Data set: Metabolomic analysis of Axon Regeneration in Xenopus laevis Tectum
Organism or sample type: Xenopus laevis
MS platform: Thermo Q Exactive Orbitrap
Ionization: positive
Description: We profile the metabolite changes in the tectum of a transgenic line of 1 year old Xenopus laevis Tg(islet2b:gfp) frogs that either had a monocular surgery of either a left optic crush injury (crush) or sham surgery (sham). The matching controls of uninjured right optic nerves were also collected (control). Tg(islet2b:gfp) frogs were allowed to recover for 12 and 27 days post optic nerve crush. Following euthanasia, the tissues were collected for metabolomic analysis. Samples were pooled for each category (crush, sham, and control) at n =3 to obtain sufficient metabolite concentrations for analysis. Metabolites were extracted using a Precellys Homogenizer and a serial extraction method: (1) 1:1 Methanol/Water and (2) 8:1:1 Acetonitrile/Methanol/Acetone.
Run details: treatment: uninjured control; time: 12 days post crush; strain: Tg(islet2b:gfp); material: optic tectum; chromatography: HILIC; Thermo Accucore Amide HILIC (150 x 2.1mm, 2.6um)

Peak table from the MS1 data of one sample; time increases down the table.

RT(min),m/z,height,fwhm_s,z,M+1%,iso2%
0.38,520.3314,4.2e5,4,1,28,-
0.38,308.2422,4.2e5,4,1,14,-
0.38,437.2345,4.2e5,4,1,21,-
0.38,111.0918,4.1e5,4,-,-,-
0.38,130.1589,4.1e5,4,-,-,-
0.38,100.1123,4.1e5,4,-,-,-
0.38,69.0453,3.9e5,4,-,-,-
0.38,553.3123,3.8e5,4,1,46,-
0.38,81.0452,3.7e5,4,-,-,-
0.38,675.3255,3.6e5,4,1,31,-
0.38,119.1179,3.5e5,4,-,-,-
0.38,497.2345,3.4e5,4,-,-,-
0.38,537.3384,3.3e5,4,1,38,-
0.38,141.1383,3.3e5,4,-,-,-
0.38,242.2834,3.3e5,4,-,-,-
0.38,571.2992,3.3e5,4,1,45,-
0.38,212.1487,3.2e5,3,-,-,-
0.38,123.0790,3.2e5,4,-,-,-
0.38,543.2472,3.2e5,4,1,25,33
0.38,527.2733,3.1e5,4,1,48,45
0.38,106.0864,3.1e5,4,-,-,-
0.38,481.2605,3.1e5,4,-,-,-
0.38,153.1383,3.1e5,4,-,-,-
0.38,277.1041,3.1e5,4,-,-,-
0.38,509.2862,3.0e5,4,-,-,-
0.38,581.3642,2.9e5,4,1,24,-
0.38,312.2888,2.9e5,4,-,-,-
0.38,331.2081,2.9e5,4,-,-,-
0.38,483.2472,2.8e5,4,-,-,-
0.38,719.3515,2.8e5,4,-,-,-
0.38,449.2859,2.8e5,4,1,27,-
0.38,541.2606,2.8e5,4,-,-,-
0.38,786.4744,2.8e5,4,1,66,17
0.38,366.2911,2.8e5,4,-,-,-
0.38,270.2783,2.7e5,4,-,-,-
0.38,314.3044,2.7e5,4,-,-,-
0.38,368.4239,2.7e5,4,-,-,-
0.38,97.0763,2.6e5,4,-,-,-
0.38,205.1906,2.6e5,3,-,-,-
0.38,173.0780,2.5e5,4,-,-,-
0.38,87.0921,2.5e5,6,-,-,-
0.38,150.1274,2.4e5,4,-,-,-
0.38,685.3904,2.4e5,4,1,48,-
0.38,146.9800,2.3e5,5,-,-,-
0.38,285.3272,2.3e5,4,-,-,-
0.38,573.4092,2.2e5,7,-,-,-
0.38,752.5132,2.1e5,4,1,59,-
0.38,625.3903,2.1e5,4,1,33,-
0.38,239.1483,2.1e5,4,-,-,-
0.38,114.0662,2.1e5,5,-,-,-
0.38,115.1230,2.1e5,4,-,-,-
0.38,615.3254,2.1e5,4,1,28,-
0.38,114.1278,2.0e5,4,-,-,-
0.38,233.0779,2.0e5,3,-,-,-
0.38,374.3406,2.0e5,4,-,-,-
0.38,340.3200,2.0e5,4,-,-,-
0.38,270.3147,2.0e5,4,-,-,-
0.38,195.1222,2.0e5,3,-,-,-
0.38,564.3573,1.9e5,4,1,43,-
0.38,462.2967,1.9e5,3,-,-,-
0.38,81.9883,1.8e5,4,-,-,-
0.38,158.1536,1.8e5,4,-,-,-
0.38,563.3437,1.8e5,7,-,-,-
0.38,91.0544,1.8e5,4,-,-,-
0.38,129.1384,1.7e5,4,-,-,-
0.38,94.0654,1.7e5,4,-,-,-
0.38,160.1329,1.7e5,4,-,-,-
0.38,121.0162,1.7e5,4,-,-,-
0.38,529.3829,1.7e5,7,-,-,-
0.38,560.4141,1.6e5,4,-,-,-
0.38,312.3615,1.6e5,5,-,-,-
0.38,525.2867,1.6e5,4,-,-,-
0.38,659.3509,1.6e5,4,-,-,-
0.38,258.2784,1.6e5,4,-,-,-
0.38,71.0820,1.6e5,4,-,-,-
0.38,122.0964,1.6e5,4,-,-,-
0.38,155.1539,1.5e5,4,-,-,-
0.38,101.1076,1.5e5,4,-,-,-
0.38,302.2834,1.5e5,4,-,-,-
0.38,202.1797,1.5e5,4,-,-,-
0.38,608.3831,1.4e5,4,-,-,-
0.38,82.0530,1.4e5,4,-,-,-
0.38,87.7093,1.4e5,7,-,-,-
0.38,721.3479,1.4e5,5,-,-,-
0.38,106.0652,1.4e5,5,-,-,-
0.38,127.1229,1.4e5,4,-,-,-
0.38,729.4165,1.4e5,4,-,-,-
0.38,354.2837,1.4e5,4,-,-,-
0.38,389.2497,1.4e5,4,-,-,-
0.38,299.3051,1.4e5,3,-,-,-
0.38,283.1743,1.3e5,5,-,-,-
0.38,121.9743,1.3e5,4,-,-,-
0.38,240.9663,1.3e5,7,-,-,-
0.38,140.0679,1.3e5,4,-,-,-
0.38,796.5389,1.3e5,4,-,-,-
0.38,386.2372,1.3e5,4,-,-,-
0.38,90.0917,1.3e5,4,-,-,-
0.38,499.2210,1.2e5,5,-,-,-
0.38,629.3132,1.2e5,5,-,-,-
0.38,468.3879,1.2e5,5,-,-,-
0.38,703.3769,1.2e5,4,-,-,-
0.38,188.1641,1.2e5,4,-,-,-
0.38,172.9794,1.2e5,3,-,-,-
0.38,512.4142,1.2e5,6,-,-,-
0.38,391.1925,1.2e5,4,-,-,-
0.38,400.3046,1.2e5,4,-,-,-
0.38,193.1809,1.2e5,5,-,-,-
0.38,165.1383,1.1e5,4,-,-,-
0.38,617.4350,1.1e5,7,-,-,-
0.38,278.2319,1.1e5,4,-,-,-
0.38,434.2655,1.1e5,4,-,-,-
0.38,108.0809,1.1e5,5,-,-,-
0.38,661.4615,1.1e5,7,-,-,-
0.38,342.2112,1.1e5,4,-,-,-
0.38,136.1118,1.1e5,5,-,-,-
0.38,526.4299,1.1e5,4,-,-,-
0.38,156.0417,1.0e5,5,-,-,-
0.38,75.0940,1.0e5,5,-,-,-
0.38,773.4421,1.0e5,7,-,-,-
0.38,87.7100,9.8e4,7,-,-,-
0.38,439.2209,9.8e4,5,-,-,-
0.38,326.2527,9.8e4,4,-,-,-
0.38,169.1696,9.6e4,3,-,-,-
0.38,108.0576,9.4e4,4,-,-,-
0.38,438.3775,9.3e4,4,-,-,-
0.38,148.1328,9.1e4,6,-,-,-
0.38,271.2737,9.1e4,4,-,-,-
0.38,407.1666,8.9e4,6,-,-,-
0.38,465.2601,8.8e4,4,-,-,-
0.38,340.3928,8.7e4,4,-,-,-
0.38,67.8181,8.7e4,4,-,-,-
0.38,830.5000,8.6e4,4,-,-,-
0.38,126.1276,8.6e4,3,-,-,-
0.38,144.1380,8.4e4,6,-,-,-
0.40,217.1041,1.1e6,4,-,-,-
0.40,346.3093,9.1e5,4,1,27,-
0.40,318.2782,6.2e5,4,1,17,-
0.40,372.2581,5.7e5,3,1,10,-
0.40,240.1799,5.2e5,3,-,-,-
0.40,472.3619,4.7e5,3,1,21,-
0.40,337.1453,4.5e5,3,-,-,-
0.40,296.2939,3.7e5,4,-,-,-
0.40,348.3250,3.6e5,4,-,-,-
0.40,516.3879,3.4e5,3,1,26,-
0.40,506.3229,3.4e5,3,1,42,38
0.40,296.2423,3.2e5,3,-,-,-
0.40,208.1174,3.1e5,3,-,-,-
0.40,330.3145,2.8e5,4,-,-,-
0.40,336.2735,2.8e5,3,-,-,-
0.40,215.1249,2.8e5,3,-,-,-
0.40,338.2598,2.7e5,3,-,-,-
0.40,585.2868,2.7e5,4,-,-,-
0.40,371.0911,2.6e5,3,-,-,-
0.40,313.3203,2.4e5,3,-,-,-
0.40,550.3487,2.4e5,3,1,42,-
0.40,251.1847,2.1e5,3,-,-,-
0.40,416.2841,2.1e5,5,-,-,-
0.40,387.0860,2.0e5,3,-,-,-
0.40,250.2006,2.0e5,6,-,-,-
0.40,589.2702,1.8e5,5,-,-,-
0.40,428.3359,1.8e5,3,-,-,-
0.40,594.3751,1.7e5,5,-,-,-
0.40,405.2599,1.7e5,3,-,-,-
0.40,280.2991,1.6e5,5,-,-,-
0.40,303.1406,1.6e5,4,-,-,-
0.40,356.3148,1.4e5,3,-,-,-
0.40,763.3780,1.4e5,4,-,-,-
0.40,405.0522,1.4e5,8,-,-,-
0.40,254.2833,1.4e5,6,-,-,-
0.40,222.1694,1.3e5,4,-,-,-
0.40,368.3514,1.3e5,7,-,-,-
0.40,460.3101,1.3e5,3,-,-,-
0.40,255.1559,1.3e5,4,-,-,-
0.40,474.2901,1.3e5,3,-,-,-
0.40,669.4165,1.2e5,6,-,-,-
0.40,268.2110,1.1e5,4,-,-,-
0.40,117.1023,1.1e5,3,-,-,-
0.40,210.1331,1.1e5,3,-,-,-
0.40,134.0961,1.1e5,3,-,-,-
0.40,228.2317,1.1e5,4,-,-,-
0.40,291.2156,1.0e5,4,-,-,-
0.40,280.1900,9.9e4,8,-,-,-
0.40,482.4037,9.2e4,6,-,-,-
0.40,120.0808,8.9e4,6,-,-,-
0.40,556.4399,8.5e4,6,-,-,-
0.40,604.4400,8.4e4,8,-,-,-
0.40,479.0944,8.4e4,6,-,-,-
0.55,87.0920,1.5e5,5,-,-,-
0.55,416.2840,1.3e5,5,-,-,-
0.55,560.4139,8.4e4,6,-,-,-
0.57,576.4087,6.2e5,7,1,32,7
0.57,532.3827,6.1e5,6,1,30,5
0.57,566.3436,5.8e5,6,1,32,33
0.57,432.2789,5.2e5,6,1,20,-
0.57,353.1442,5.1e5,6,1,25,-
0.57,620.4348,4.5e5,6,1,38,7
0.57,664.4609,3.1e5,6,1,41,10
0.57,196.2054,2.5e5,6,1,17,-
0.57,308.2421,2.2e5,6,1,18,-
0.57,372.2580,2.1e5,6,-,-,-
0.57,520.3311,1.8e5,6,1,28,-
0.57,493.3120,1.4e5,6,1,31,-
0.57,368.4239,1.2e5,6,1,33,-
0.57,786.4739,1.0e5,6,1,50,29
0.57,537.3382,9.0e4,6,1,32,-
0.57,331.2079,8.6e4,6,-,-,-
0.57,481.2604,8.6e4,6,1,31,-
0.59,113.1074,1.0e6,5,1,6,-
0.59,324.1502,8.7e5,4,1,26,-
0.59,360.3612,8.6e5,5,1,27,-
0.59,344.2268,8.2e5,6,1,17,-
0.59,388.2528,8.0e5,6,1,19,-
0.59,88.1125,7.5e5,5,-,-,-
0.59,300.2007,7.4e5,6,1,16,-
0.59,167.1539,7.2e5,4,1,11,-
0.59,300.3252,7.2e5,5,1,22,-
0.59,318.2912,6.8e5,5,1,15,35
0.59,203.1749,6.5e5,5,1,9,-
0.59,263.0881,5.8e5,6,1,19,6
0.59,282.3147,5.7e5,5,1,20,22
0.59,233.2005,5.7e5,6,1,15,-
0.59,610.3697,5.6e5,7,1,32,29
0.59,118.1226,5.3e5,6,1,8,-
0.59,305.1561,5.2e5,6,1,15,-
0.59,79.9902,5.0e5,5,-,-,-
0.59,488.3566,4.9e5,7,1,29,-
0.59,125.1072,4.7e5,5,1,5,-
0.59,522.3176,4.7e5,6,1,25,30
0.59,654.3958,4.7e5,6,1,37,28
0.59,328.2319,4.6e5,6,1,13,-
0.59,217.1041,4.4e5,4,-,-,-
0.59,256.1746,4.2e5,6,1,11,-
0.59,273.1664,4.1e5,4,1,14,-
0.59,261.1301,4.0e5,5,1,8,-
0.59,476.3051,3.9e5,6,1,20,-
0.59,240.1798,3.8e5,4,-,-,-
0.59,346.3093,3.8e5,5,1,21,-
0.59,87.1002,3.4e5,5,-,-,-
0.59,698.4219,3.2e5,6,1,37,25
0.59,139.1226,3.2e5,6,1,8,-
0.59,349.1821,3.2e5,6,1,21,-
0.59,118.0862,3.1e5,4,-,-,-
0.59,228.2680,2.7e5,5,1,17,-
0.59,444.3305,2.6e5,6,1,26,-
0.59,365.1561,2.6e5,5,1,13,-
0.59,472.3618,2.6e5,5,1,21,-
0.59,130.1588,2.5e5,5,-,-,-
0.59,296.2423,2.3e5,4,-,-,-
0.59,708.4870,2.3e5,6,1,35,-
0.59,409.1822,2.2e5,6,1,13,-
0.59,393.2081,2.2e5,6,1,20,-
0.59,342.3357,2.2e5,5,1,20,-
0.59,326.3770,2.1e5,6,1,27,-
0.59,478.2914,2.1e5,6,1,35,36
0.59,337.1452,2.1e5,5,1,13,-
0.59,69.0453,2.1e5,5,-,-,-
0.59,321.1300,2.1e5,5,1,27,-
0.59,132.1017,2.0e5,6,-,-,-
0.59,155.1441,2.0e5,4,-,-,-
0.59,182.1899,2.0e5,7,-,-,-
0.59,318.2782,2.0e5,5,1,34,-
0.59,336.2733,2.0e5,6,1,21,-
0.59,116.1070,1.9e5,5,-,-,-
0.59,212.1487,1.9e5,4,-,-,-
0.59,208.1174,1.9e5,5,-,-,-
0.59,277.1132,1.9e5,6,1,26,-
0.59,100.1123,1.9e5,5,-,-,-
0.59,144.9818,1.9e5,5,-,-,-
0.59,141.1383,1.8e5,5,-,-,-
0.59,81.0452,1.8e5,5,-,-,-
0.59,742.4479,1.8e5,6,1,36,22
0.59,123.0790,1.7e5,5,-,-,-
0.59,453.2082,1.7e5,6,-,-,-
0.59,95.0607,1.7e5,6,-,-,-
0.59,366.2910,1.7e5,6,1,19,20
0.59,506.3229,1.7e5,6,-,-,-
0.59,313.1975,1.6e5,6,-,-,-
0.59,587.2728,1.6e5,5,1,26,36
0.59,631.2990,1.6e5,5,1,28,37
0.59,597.3381,1.6e5,5,1,38,-
0.59,119.1179,1.6e5,5,-,-,-
0.59,497.2343,1.5e5,5,-,-,-
0.59,437.2343,1.5e5,6,1,22,-
0.59,111.0917,1.5e5,7,-,-,-
0.59,348.3249,1.4e5,5,1,18,-
0.59,553.3120,1.4e5,6,1,38,-
0.59,277.1041,1.4e5,5,-,-,-
0.59,312.2887,1.4e5,5,-,-,-
0.59,516.3881,1.4e5,6,1,43,-
0.59,153.1382,1.4e5,5,-,-,-
0.59,314.3043,1.4e5,5,-,-,-
0.59,641.3643,1.4e5,4,1,32,-
0.59,215.1249,1.3e5,5,-,-,-
0.59,195.1222,1.3e5,5,-,-,-
0.59,296.2939,1.3e5,5,-,-,-
0.59,242.2834,1.2e5,6,1,22,-
0.59,250.2006,1.2e5,4,-,-,-
0.59,239.1482,1.2e5,5,-,-,-
0.59,313.3201,1.2e5,5,1,16,-
0.59,564.3572,1.2e5,6,1,24,-
0.59,527.2730,1.2e5,6,-,-,-
0.59,270.2784,1.2e5,4,-,-,-
0.59,462.2965,1.1e5,5,1,36,29
0.59,132.0030,1.1e5,5,-,-,-
0.59,428.3357,1.1e5,4,-,-,-
0.59,550.3489,1.1e5,5,1,40,33
0.59,222.1693,1.1e5,4,-,-,-
0.59,543.2469,1.1e5,5,-,-,-
0.59,509.2861,1.1e5,4,-,-,-
0.59,752.5132,1.0e5,5,1,41,-
0.59,285.3271,1.0e5,5,-,-,-
0.59,541.2605,1.0e5,5,-,-,-
0.59,270.3146,1.0e5,5,-,-,-
0.59,387.0859,9.9e4,5,-,-,-
0.59,233.0779,9.8e4,7,-,-,-
0.59,483.2469,9.6e4,5,-,-,-
0.59,675.3255,9.6e4,4,1,43,45
0.59,285.2892,9.6e4,4,-,-,-
0.59,338.2598,9.5e4,7,1,32,44
0.59,268.2110,9.4e4,5,-,-,-
0.59,97.0763,9.3e4,5,-,-,-
0.59,114.1277,9.2e4,7,-,-,-
0.59,205.1906,9.2e4,5,-,-,-
0.59,571.2989,9.1e4,5,-,-,-
0.59,146.9800,8.7e4,5,-,-,-
0.59,400.3043,8.7e4,5,-,-,-
0.59,330.3144,8.7e4,5,-,-,-
0.59,685.3905,8.6e4,5,1,42,-
0.59,374.3405,8.5e4,6,-,-,-
0.59,91.0544,8.4e4,4,-,-,-
0.71,610.3704,1.2e6,5,1,29,27
0.71,155.1443,1.2e6,4,-,-,-
0.71,532.3833,1.1e6,5,1,30,-
0.71,409.1826,1.1e6,5,1,19,-
0.71,566.3443,1.1e6,5,1,35,27
0.71,256.1749,1.1e6,5,-,-,-
0.71,321.1303,1.0e6,5,1,15,-
0.71,346.3097,1.0e6,5,1,27,-
0.71,324.1504,1.0e6,5,1,19,-
0.71,453.2087,9.7e5,5,1,16,-
0.71,69.0454,9.7e5,5,-,-,-
0.71,81.0453,9.6e5,4,-,-,-
0.71,342.3360,9.4e5,5,1,26,-
0.71,620.4354,9.2e5,5,1,35,9
0.71,488.3571,8.8e5,5,1,25,-
0.71,393.2085,8.5e5,5,1,16,-
0.71,144.9820,8.2e5,4,-,-,-
0.71,119.1180,8.0e5,4,-,-,-
0.71,277.1135,8.0e5,4,1,14,-
0.71,123.0792,8.0e5,4,-,-,-
0.71,228.2682,7.9e5,4,1,14,-
0.71,328.2323,7.9e5,4,1,15,-
0.71,654.3965,7.8e5,5,1,31,31
0.71,100.1124,7.5e5,4,-,-,-
0.71,318.2786,7.4e5,5,1,21,-
0.71,522.3182,7.3e5,5,1,24,27
0.71,90.9772,7.3e5,7,-,-,-
0.71,476.3055,7.2e5,5,1,29,-
0.71,698.4228,7.1e5,5,1,28,25
0.71,111.0919,6.6e5,4,-,-,-
0.71,597.3387,6.4e5,5,1,33,-
0.71,553.3126,6.4e5,5,1,27,-
0.71,497.2348,6.3e5,5,-,-,-
0.71,587.2737,6.2e5,5,1,26,30
0.71,130.1590,6.1e5,4,-,-,-
0.71,196.2057,6.0e5,4,-,-,-
0.71,277.1044,5.8e5,5,-,-,-
0.71,326.3774,5.8e5,5,1,21,-
0.71,664.4617,5.7e5,5,1,39,-
0.71,631.2998,5.5e5,5,1,33,32
0.71,141.1384,5.5e5,4,-,-,-
0.71,337.1457,5.3e5,4,1,26,-
0.71,296.2942,5.2e5,5,-,-,-
0.71,313.1978,5.2e5,5,-,-,-
0.71,437.2348,5.0e5,5,1,26,-
0.71,641.3650,5.0e5,5,1,30,-
0.71,160.1330,5.0e5,4,-,-,-
0.71,520.3318,5.0e5,5,1,20,-
0.71,240.1801,4.9e5,4,-,-,-
0.71,372.2584,4.9e5,4,-,-,-
0.71,153.1385,4.8e5,4,-,-,-
0.71,493.3125,4.8e5,5,1,31,-
0.71,129.1386,4.7e5,4,-,-,-
0.71,242.2838,4.6e5,4,-,-,-
0.71,101.1077,4.6e5,5,-,-,-
0.71,312.2890,4.6e5,5,-,-,-
0.71,348.3254,4.5e5,5,1,23,-
0.71,444.3308,4.5e5,6,1,31,-
0.71,270.2787,4.4e5,4,-,-,-
0.71,314.3047,4.4e5,5,1,22,-
0.71,541.2610,4.4e5,5,-,-,-
0.71,478.2920,4.3e5,5,1,25,28
0.71,146.9802,4.2e5,4,-,-,-
0.71,675.3258,4.2e5,5,1,41,34
0.71,94.0656,4.2e5,5,-,-,-
0.71,182.1901,4.1e5,4,-,-,-
0.71,685.3911,3.9e5,5,1,37,-
0.71,215.1251,3.9e5,4,-,-,-
0.71,527.2736,3.8e5,5,1,33,36
0.71,251.1849,3.8e5,4,-,-,-
